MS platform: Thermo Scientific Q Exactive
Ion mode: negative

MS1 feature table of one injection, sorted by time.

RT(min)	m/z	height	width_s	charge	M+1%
1.04	249.126	4.0e5	4	-	-
1.04	224.040	7.0e5	14	-	-
1.04	223.044	1.8e5	12	-	-
1.04	268.047	1.4e5	6	-	-
1.06	146.063	2.1e5	12	-	-
1.23	197.958	1.3e5	35	-	-
1.26	302.018	2.2e5	35	-	-
1.55	165.020	2.0e5	46	-	-
1.55	276.931	3.3e5	41	-	-
1.55	336.898	2.2e5	42	1	24
1.55	144.975	2.1e5	31	-	-
1.55	141.020	1.8e5	45	-	-
1.55	272.883	1.8e5	34	-	-
1.56	118.005	9.7e5	46	1	5
1.56	196.994	3.3e5	38	-	-
1.56	100.986	2.9e5	30	-	-
1.56	119.976	1.9e5	40	-	-
1.56	300.968	1.5e5	41	-	-
1.56	232.979	1.5e5	41	-	-
1.57	208.934	5.1e5	41	-	-
1.57	181.009	4.1e5	39	-	-
1.57	154.947	2.6e5	36	-	-
1.57	117.929	2.5e5	42	-	-
1.57	195.906	2.0e5	37	1	11
1.57	166.016	1.9e5	48	-	-
1.57	105.960	1.9e5	47	-	-
1.57	162.960	1.2e5	31	-	-
1.57	210.931	1.9e5	42	-	-
1.58	235.953	3.0e5	34	-	-
1.58	258.921	2.0e5	43	-	-
1.58	236.953	1.9e5	37	-	-
1.61	179.038	3.3e5	4	-	-
1.66	179.038	4.0e5	3	-	-
1.70	179.038	4.0e5	3	-	-
1.70	122.025	2.1e5	46	-	-
1.77	71.013	2.5e5	20	-	-
1.84	98.917	8.2e5	1	-	-
1.84	100.978	1.8e5	2	-	-
1.84	94.972	1.6e5	27	-	-
1.84	112.999	1.4e5	32	-	-
1.85	130.087	2.0e5	33	-	-
1.85	114.020	1.7e5	78	-	-
1.85	234.098	1.3e5	29	-	-
1.86	113.024	1.4e5	35	-	-
1.86	181.091	3.0e5	33	1	16
1.87	135.050	3.4e5	3	-	-
1.87	498.930	2.6e5	8	-	-
1.87	111.020	1.6e5	45	-	-
1.88	115.040	9.4e5	127	-	-
1.88	143.108	5.5e5	19	-	-
1.88	273.127	4.1e5	8	2	28
1.88	105.046	3.3e5	82	-	-
1.88	259.111	2.6e5	6	2	33
1.88	256.958	2.3e5	6	-	-
1.88	220.887	8.5e5	7	-	-
1.88	287.989	8.1e5	10	-	-
1.88	222.884	5.7e5	7	-	-
1.88	92.975	4.3e5	34	-	-
1.88	489.277	2.2e5	8	1	35
1.88	118.041	1.5e5	44	-	-
1.88	91.030	1.4e5	3	-	-
1.88	272.914	1.4e5	10	-	-
1.88	132.057	1.4e5	2	-	-
1.88	301.093	1.3e5	6	-	-
1.89	289.986	5.3e5	10	1	8
1.89	239.997	1.8e5	13	-	-
1.89	222.093	1.3e5	4	-	-
1.89	414.967	1.2e5	6	-	-
1.89	94.030	1.5e5	46	-	-
1.89	319.979	1.3e5	7	-	-
1.90	148.952	2.8e5	11	-	-
1.90	82.954	5.0e5	11	-	-
1.90	135.051	2.5e5	16	1	16
1.90	137.036	1.3e5	45	-	-
1.91	84.951	2.6e5	11	-	-
1.91	71.013	2.5e5	27	-	-
1.91	275.988	4.1e5	10	-	-
1.91	318.017	3.3e5	11	-	-
1.91	99.953	2.7e5	10	-	-
1.91	257.979	1.4e5	10	-	-
1.91	307.111	1.4e5	10	-	-
1.91	315.109	1.3e5	12	2	39
1.92	100.978	5.1e5	3	-	-
1.92	272.998	1.8e5	10	-	-
1.92	300.007	1.5e5	9	-	-
1.92	735.119	1.4e5	8	1	16
1.92	102.950	4.6e5	12	-	-
1.93	295.111	3.9e5	8	2	36
1.93	543.081	3.3e5	9	-	-
1.94	280.116	1.4e5	7	-	-
1.94	217.976	1.2e5	10	-	-
1.94	298.010	2.1e5	9	-	-
1.94	243.069	1.6e5	10	-	-
1.95	100.913	5.7e5	5	-	-
1.95	474.285	3.7e5	9	-	-
1.95	671.106	2.6e5	9	1	30
1.95	259.064	2.2e5	12	-	-
1.95	321.044	1.3e5	12	-	-
1.95	607.094	4.7e5	9	1	21
1.95	305.049	4.0e5	10	1	19
1.95	293.179	2.6e5	9	1	17
1.96	316.020	5.2e5	11	-	-
1.96	479.069	2.9e5	9	-	-
1.96	309.174	2.5e5	8	1	16
1.96	103.921	1.5e5	3	-	-
1.96	290.083	1.3e5	7	-	-
1.96	281.124	2.5e5	8	-	-
1.98	339.199	9.9e5	8	1	20
1.98	105.920	3.1e5	11	-	-
1.98	298.156	1.6e5	9	-	-
1.98	274.995	1.2e5	10	-	-
1.98	187.007	2.0e5	10	-	-
1.99	250.145	8.1e5	9	1	17
1.99	183.004	3.0e5	12	-	-
1.99	281.059	2.9e5	6	2	34
1.99	315.136	1.6e5	9	-	-
1.99	297.153	9.4e5	8	-	-
1.99	484.172	3.5e5	8	-	-
1.99	103.921	1.5e5	10	-	-
1.99	493.085	1.3e5	8	-	-
2.02	319.231	2.5e5	8	1	23
2.02	182.009	2.3e5	9	-	-
2.02	296.064	1.8e5	10	-	-
2.03	316.134	1.3e5	11	2	44
2.03	316.117	1.6e5	11	2	36
2.03	308.119	1.4e5	12	2	41
2.04	353.200	2.5e5	11	-	-
2.04	283.110	1.6e5	7	-	-
2.04	100.914	2.3e5	5	-	-
2.05	246.075	1.9e5	7	-	-
2.05	98.918	4.7e5	7	-	-
2.06	179.038	6.6e5	18	-	-
2.06	314.975	6.5e5	13	1	12
2.06	275.169	2.7e5	7	1	17
2.07	296.119	1.9e5	6	-	-
2.07	339.184	4.2e5	7	1	17
2.07	300.637	4.0e5	5	2	27
2.07	105.960	2.8e5	27	-	-
2.07	79.956	1.9e5	9	-	-
2.07	361.166	1.9e5	8	-	-
2.08	230.013	7.3e5	9	1	9
2.08	297.127	1.7e5	10	-	-
2.09	223.134	1.2e5	8	-	-
2.11	247.082	3.0e5	7	2	24
2.11	434.237	1.5e5	7	1	38
2.11	249.153	1.4e5	6	-	-
2.11	293.630	9.2e5	5	2	30
2.11	432.221	6.5e5	6	1	28
2.11	239.013	3.3e5	8	1	14
2.11	188.905	2.8e5	20	-	-
2.11	284.606	2.5e5	5	2	36
2.11	259.969	1.9e5	8	-	-
2.11	267.008	1.7e5	8	-	-
2.11	293.620	1.2e5	5	-	-
2.12	196.976	3.0e5	13	-	-
2.12	287.619	1.9e5	4	2	45
2.12	217.017	2.2e5	7	-	-
2.12	305.179	1.7e5	7	-	-
2.14	290.083	3.8e5	6	2	35
2.15	280.612	2.4e5	6	2	44
2.16	291.163	7.7e5	6	1	15
2.16	280.622	5.7e5	5	2	33
2.16	203.002	3.1e5	7	-	-
2.16	356.190	1.8e5	5	1	26
2.16	497.167	1.8e5	5	-	-
2.16	354.174	1.7e5	6	1	22
2.16	309.624	1.6e5	6	2	39
2.16	277.598	1.4e5	6	2	35
2.16	255.088	1.4e5	6	-	-
2.17	239.129	1.7e5	7	-	-
2.17	249.077	1.4e5	5	2	30
2.18	300.619	6.5e5	9	2	32
2.18	299.611	2.2e5	7	2	37
2.19	241.072	2.9e5	6	2	29
2.19	334.902	1.6e5	8	-	-
2.19	321.210	1.3e5	7	-	-
2.20	475.180	4.5e5	7	1	26
2.20	281.575	2.1e5	6	-	-
2.21	307.627	1.4e5	10	-	-
2.22	324.114	1.7e5	6	2	38
2.23	307.195	3.5e5	7	1	20
2.23	336.898	1.3e5	11	-	-
2.24	137.024	7.0e5	7	-	-
2.24	84.951	3.7e5	10	-	-
2.24	301.627	2.8e5	6	2	37
2.24	308.635	2.5e5	8	2	36
2.24	471.149	1.4e5	5	-	-
2.24	82.954	8.9e5	12	-	-
2.24	311.106	1.7e5	7	-	-
2.24	255.212	1.3e5	4	-	-
2.25	315.132	1.3e5	6	2	42
2.25	257.227	1.3e5	6	-	-
2.25	179.038	6.7e5	10	-	-
2.25	283.243	2.4e5	3	-	-
2.25	93.034	2.2e5	8	-	-
2.25	124.991	1.8e5	5	-	-
2.25	271.228	1.5e5	5	-	-
2.26	527.268	2.1e5	8	1	37
2.26	277.145	2.1e5	6	-	-
2.26	423.220	1.3e5	5	-	-
2.26	98.918	1.2e5	6	-	-
2.27	296.607	8.2e5	6	2	40
2.27	208.976	3.1e5	4	-	-
2.27	614.207	3.6e5	5	1	29
2.27	171.012	3.3e5	5	-	-
2.27	355.264	2.9e5	5	-	-
2.27	363.209	1.3e5	5	-	-
2.28	357.280	3.3e5	5	1	29
2.28	360.200	2.0e5	6	-	-
2.28	276.127	1.6e5	5	-	-
2.28	311.295	1.4e5	4	-	-
2.28	512.267	1.3e5	5	-	-
2.29	309.280	4.9e5	6	1	30
2.29	316.632	1.8e5	7	2	55
2.29	327.038	1.7e5	2	-	-
2.29	399.220	1.6e5	5	-	-
2.29	333.279	1.5e5	3	-	-
2.29	231.549	1.3e5	5	-	-
2.29	390.229	1.2e5	6	-	-
2.29	296.613	3.4e5	6	-	-
2.29	274.189	3.1e5	5	-	-
2.29	232.024	1.7e5	4	-	-
2.30	295.103	4.2e5	8	-	-
2.30	229.196	1.7e5	2	-	-
2.30	80.965	1.6e5	5	-	-
2.30	275.593	5.2e5	5	-	-
2.30	91.030	2.9e5	2	-	-
2.30	97.041	1.3e5	2	-	-
2.30	134.036	1.2e5	3	-	-
2.31	135.971	6.4e5	11	-	-
2.31	263.013	4.7e5	5	-	-
2.31	333.270	1.8e5	6	-	-
2.31	150.002	1.4e5	45	-	-
2.31	291.162	1.3e5	2	-	-
2.31	315.233	5.0e5	5	1	29
2.31	169.087	3.3e5	8	-	-
2.31	150.056	2.9e5	6	-	-
2.31	295.264	2.5e5	4	-	-
2.31	157.087	2.4e5	51	-	-
2.31	225.113	2.0e5	5	-	-
2.31	585.488	1.4e5	2	-	-
2.31	306.242	1.4e5	5	-	-
2.31	379.251	1.4e5	4	-	-
2.32	115.076	7.8e5	32	-	-
2.32	87.045	7.4e5	28	-	-
2.32	269.139	5.7e5	5	1	15
2.32	168.066	3.6e5	6	-	-
2.32	285.596	3.2e5	4	2	48
2.32	345.243	1.5e5	3	-	-
2.32	377.236	1.4e5	4	-	-
2.32	297.280	1.3e5	4	-	-
2.32	276.095	1.3e5	7	-	-
2.32	583.472	1.2e5	4	-	-
2.32	320.168	8.1e5	5	1	26
2.32	343.285	7.2e5	5	1	24
2.32	96.960	4.5e5	7	-	-
2.32	109.041	4.2e5	34	-	-
2.32	317.249	2.8e5	7	-	-
2.32	559.472	2.2e5	4	-	-
2.32	132.057	2.2e5	3	-	-
2.32	82.041	1.9e5	5	-	-
2.32	124.052	1.8e5	3	-	-
2.32	82.030	1.8e5	3	-	-
2.32	350.175	1.6e5	4	-	-
2.32	192.078	1.6e5	64	-	-
2.32	347.980	1.4e5	4	-	-
2.32	315.624	1.3e5	8	-	-
2.32	372.184	1.3e5	6	-	-
2.32	324.200	1.2e5	2	-	-
2.33	341.269	7.6e5	5	1	24
2.33	191.180	3.3e5	4	-	-
2.33	235.953	1.7e5	16	-	-
2.33	497.054	1.6e5	4	-	-
2.33	293.248	1.3e5	5	-	-
2.33	457.332	1.3e5	4	-	-
2.33	480.278	5.1e5	5	1	40
2.33	287.105	5.1e5	5	-	-
2.33	339.254	4.8e5	4	1	28
2.33	370.169	1.8e5	5	-	-
2.33	348.678	1.5e5	2	-	-
2.33	142.957	1.3e5	6	-	-
2.33	263.130	1.3e5	5	-	-
2.34	146.966	5.6e5	2	-	-
2.34	515.304	4.9e5	11	-	-
2.34	249.185	3.0e5	6	-	-
2.34	537.488	2.3e5	4	1	46
2.34	112.972	1.6e5	6	-	-
2.34	247.170	1.5e5	5	-	-
2.34	309.170	1.4e5	2	-	-
2.34	236.002	1.4e5	7	-	-
2.34	305.124	1.4e5	7	-	-
2.34	289.217	1.3e5	6	-	-
2.34	267.232	8.5e5	5	1	20
2.34	511.472	6.8e5	4	1	33
2.34	535.472	3.4e5	3	1	45
2.34	256.102	2.1e5	5	-	-
2.34	71.013	2.1e5	2	-	-
2.34	293.611	2.1e5	7	-	-
2.34	539.504	1.8e5	3	-	-
2.35	351.221	6.1e5	5	1	18
2.35	288.610	4.3e5	4	-	-
2.35	375.220	2.1e5	5	-	-
2.35	92.025	1.9e5	4	-	-
2.35	337.236	1.7e5	5	-	-
2.35	286.184	1.5e5	4	-	-
2.35	189.165	3.6e5	5	-	-
2.35	348.177	2.5e5	8	-	-
2.36	303.606	8.0e5	7	-	-
2.36	199.097	2.2e5	5	-	-
2.36	487.343	1.7e5	7	1	24
2.36	121.031	1.6e5	8	-	-
2.36	263.201	1.4e5	2	-	-
2.36	138.056	1.4e5	7	-	-
2.36	182.046	6.7e5	5	-	-
2.36	143.071	3.1e5	11	-	-
2.36	249.150	2.1e5	6	-	-
2.36	313.239	2.0e5	6	-	-
2.36	215.165	1.9e5	6	-	-
2.36	366.210	1.9e5	4	-	-
2.36	569.278	1.8e5	4	1	40
2.36	516.307	1.6e5	10	-	-
2.36	265.217	1.5e5	5	-	-
2.36	115.004	1.3e5	16	-	-
2.37	255.098	8.7e5	3	-	-
2.37	239.201	2.0e5	8	-	-
2.37	357.150	1.9e5	4	-	-
2.37	289.111	1.9e5	5	-	-
2.37	255.133	1.8e5	8	-	-
2.37	254.623	1.3e5	4	-	-
2.38	251.201	6.3e5	5	1	20
2.38	328.162	5.2e5	6	-	-
2.38	343.227	3.4e5	7	1	27
2.38	275.201	2.7e5	6	-	-
2.38	304.108	2.5e5	6	-	-
2.38	578.246	1.7e5	4	-	-
2.38	199.090	9.8e5	11	2	19
2.38	156.963	2.6e5	10	-	-
2.38	399.187	2.4e5	9	1	30
2.38	287.222	1.9e5	4	-	-
2.38	327.959	1.5e5	4	-	-
2.38	271.228	1.4e5	5	-	-
2.39	289.617	7.3e5	6	2	29
2.39	237.186	3.1e5	4	-	-
2.39	272.168	1.5e5	4	-	-
2.39	545.314	3.4e5	6	1	31
2.39	451.151	1.9e5	7	-	-
2.39	196.370	1.2e5	5	-	-
2.40	258.153	7.7e5	5	-	-
2.40	289.623	3.7e5	7	-	-
2.40	225.186	3.6e5	5	-	-
2.40	193.080	2.1e5	6	-	-
2.40	595.273	1.7e5	3	-	-
2.40	301.609	1.6e5	3	-	-
2.40	275.045	1.5e5	4	-	-
2.40	141.020	1.4e5	34	-	-
2.40	223.170	8.1e5	5	1	15
2.40	163.040	1.9e5	6	-	-
2.40	328.664	1.8e5	4	-	-
2.41	185.576	3.1e5	8	-	-
2.41	146.966	6.8e5	12	-	-
2.41	319.228	2.2e5	12	-	-
2.42	341.170	6.5e5	6	2	40
2.42	385.172	4.9e5	10	1	22
2.42	149.133	4.8e5	5	1	14
2.42	149.024	2.6e5	5	-	-
2.42	329.170	1.9e5	8	2	46
2.42	401.200	1.9e5	7	-	-
2.42	259.156	1.5e5	4	-	-
2.42	239.165	1.3e5	5	-	-
2.42	356.172	1.3e5	5	-	-
2.43	291.124	4.8e5	6	1	15
2.43	697.290	4.4e5	8	1	46
2.44	323.622	4.8e5	6	2	35
2.44	186.072	1.8e5	7	-	-
2.44	317.212	1.3e5	9	-	-
2.45	178.067	9.8e5	9	2	19
2.45	371.156	4.7e5	8	1	21
2.45	197.154	3.3e5	6	-	-
2.45	221.082	2.8e5	5	-	-
2.45	315.196	3.0e5	6	1	19
2.45	190.948	1.6e5	5	-	-
2.45	305.023	1.3e5	5	-	-
2.46	334.162	2.1e5	5	2	52
2.46	101.981	1.5e5	17	-	-
2.47	188.951	2.2e5	5	-	-
2.47	293.212	1.4e5	6	-	-
2.47	293.139	1.3e5	11	-	-
2.47	225.056	1.3e5	5	-	-
2.47	313.181	1.3e5	5	-	-
2.47	240.106	8.3e5	5	1	15
2.47	531.299	3.1e5	8	-	-
2.47	357.101	2.7e5	5	-	-
2.47	357.140	2.5e5	7	-	-
2.47	387.239	1.3e5	6	-	-
2.48	250.145	5.2e5	9	1	17
2.48	327.154	4.6e5	6	2	36
2.48	417.195	1.9e5	6	-	-
2.48	185.154	9.9e5	6	1	11
2.48	230.122	4.6e5	5	-	-
2.48	149.009	3.0e5	7	-	-
